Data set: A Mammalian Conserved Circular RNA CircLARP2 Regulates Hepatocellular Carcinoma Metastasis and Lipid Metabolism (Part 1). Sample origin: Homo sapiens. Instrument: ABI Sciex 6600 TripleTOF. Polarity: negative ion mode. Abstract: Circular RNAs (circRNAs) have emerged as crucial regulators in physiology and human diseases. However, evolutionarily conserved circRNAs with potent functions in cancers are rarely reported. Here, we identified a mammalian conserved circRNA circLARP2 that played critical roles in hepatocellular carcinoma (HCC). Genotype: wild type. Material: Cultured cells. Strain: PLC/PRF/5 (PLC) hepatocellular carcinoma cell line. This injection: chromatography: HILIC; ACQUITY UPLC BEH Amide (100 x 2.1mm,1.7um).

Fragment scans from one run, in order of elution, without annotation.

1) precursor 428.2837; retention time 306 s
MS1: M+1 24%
88.0384=11;114.0554=5;115.0917=8;116.0691=3;128.0341=100;141.0128=3;146.0443=3;150.0173=3;196.0591=8;210.0367=6;223.1334=3;232.0189=5;248.0656=3;265.0764=30;287.0624=3;295.2284=5;331.0771=3

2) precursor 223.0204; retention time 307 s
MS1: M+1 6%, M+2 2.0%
59.0158=100

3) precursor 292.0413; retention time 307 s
127.6417=2;128.0357=100

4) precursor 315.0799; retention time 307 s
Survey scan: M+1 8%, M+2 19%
59.0158=100;72.0440=3;72.0500=4;74.0266=22;84.0438=4;84.0502=3;98.0246=4;98.0330=3;104.0306=3;116.0343=25;141.0195=70;146.0443=30;150.0156=4;151.0223=3;216.9990=3

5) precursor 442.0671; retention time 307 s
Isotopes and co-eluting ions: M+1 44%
59.0125=6;114.0584=61;116.0736=6;128.0373=4;141.0161=43;196.0591=100;202.0500=8

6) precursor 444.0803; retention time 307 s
59.0147=6;114.0539=24;116.0736=54;128.0389=3;141.0195=32;196.0591=37;198.0731=100;199.0750=2

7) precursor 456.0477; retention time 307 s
116.0736=4;128.0357=100;129.0393=3;141.0145=7;198.0711=8;210.0388=99;232.0210=20;314.0242=4

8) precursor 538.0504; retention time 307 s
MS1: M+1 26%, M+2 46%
128.0325=33;210.0388=100;232.0168=15;292.0380=8;314.0217=24

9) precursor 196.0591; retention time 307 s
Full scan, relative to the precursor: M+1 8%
59.0190=5;68.0599=2;86.0275=2;114.0554=100

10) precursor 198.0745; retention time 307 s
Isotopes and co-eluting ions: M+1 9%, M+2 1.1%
59.0158=15;114.0554=27;115.7166=6;116.0706=100

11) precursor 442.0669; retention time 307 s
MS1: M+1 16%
59.0158=13;114.0554=58;141.0177=64;196.0611=100

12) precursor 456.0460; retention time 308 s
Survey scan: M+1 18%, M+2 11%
114.0569=7;128.0341=100;141.0144=12;196.0571=14;210.0387=70;232.0145=15;314.0216=6

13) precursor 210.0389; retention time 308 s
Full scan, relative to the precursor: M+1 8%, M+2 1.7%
128.0372=100

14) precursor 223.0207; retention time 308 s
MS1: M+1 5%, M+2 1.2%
59.0168=100

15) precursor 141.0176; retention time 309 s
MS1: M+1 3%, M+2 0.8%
59.0179=100

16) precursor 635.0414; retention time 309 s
59.0125=4;141.0160=100;142.0189=21;143.0204=30;223.0220=32;224.0219=9;225.0262=18;305.0184=44;306.0229=16;307.0291=34;328.9810=10;387.0191=9;388.0232=4;389.0258=13;410.9890=3

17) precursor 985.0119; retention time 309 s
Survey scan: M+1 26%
223.0220=2;305.0184=12;387.0274=19;410.9861=11;469.0283=34;492.9805=11;551.0338=25;574.9911=34;633.0391=26;656.9943=66;657.9887=2;715.0345=11;738.9857=100;739.9983=4;797.0236=3;820.9907=62;822.0016=3;902.9977=22;903.9987=2

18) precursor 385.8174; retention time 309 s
59.0157=64;141.0193=100

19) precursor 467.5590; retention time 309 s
59.0157=15;140.5792=7;141.0193=100;223.0178=7

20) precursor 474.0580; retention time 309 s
59.0114=3;74.0253=2;116.0372=6;141.0193=6;146.0441=100;147.0511=2;228.0484=29;250.0145=2;250.0278=3

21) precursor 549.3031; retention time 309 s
141.0127=9;146.0475=100;220.9870=9;228.0463=44;250.0256=18

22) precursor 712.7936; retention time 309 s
141.0143=100;228.0378=100;302.9238=100

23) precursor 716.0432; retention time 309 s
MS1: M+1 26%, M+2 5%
141.0177=43;142.0206=12;223.0199=38;224.0198=16;305.0208=100;306.0254=64;307.0266=2;387.0247=45;388.0260=61;469.0313=4;470.0300=10

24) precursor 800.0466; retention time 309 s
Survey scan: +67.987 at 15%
141.0143=43;142.0223=14;223.0199=42;224.0198=25;225.0220=3;305.0208=100;306.0254=98;307.0266=16;307.9975=3;308.0246=8;387.0191=52;388.0232=59;389.0286=14;390.0325=11;469.0283=14;470.0300=17;471.0327=7;472.0549=11;551.0305=4;552.0303=3;553.0212=3;554.0394=4

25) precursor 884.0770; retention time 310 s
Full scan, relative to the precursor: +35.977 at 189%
141.0193=48;146.0509=19;223.0178=29;228.0442=19;305.0184=50;306.0278=48;307.0143=19;387.0274=100;387.0523=19;388.0204=38;389.0258=38;390.0325=29;392.0498=73;469.0161=48;470.0360=38;474.0567=53;496.0427=55;556.0554=64;578.0511=50;638.0550=29;660.0484=69;742.0331=29

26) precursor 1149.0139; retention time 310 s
141.0143=2;305.0282=3;387.0191=8;469.0283=10;551.0338=12;574.9944=4;633.0214=26;656.9871=11;715.0270=23;738.9895=15;797.0236=29;821.0028=66;822.0016=4;879.0278=12;902.9850=89;903.9860=7;904.0282=3;961.0349=9;985.0010=100;986.0288=6;1067.0122=29;1149.0088=5

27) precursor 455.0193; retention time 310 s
45.0009=8;45.9942=8;59.0125=16;127.0059=72;128.0007=32;141.0211=100;209.0035=8;223.0138=8

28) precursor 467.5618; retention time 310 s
59.0190=9;127.0059=18;141.0195=100

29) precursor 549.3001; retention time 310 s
141.0178=100

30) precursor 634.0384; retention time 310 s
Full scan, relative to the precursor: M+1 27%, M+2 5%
59.0147=4;141.0161=100;142.0207=29;223.0201=45;224.0221=20;305.0236=53;306.0256=47;387.0277=7;388.0291=11
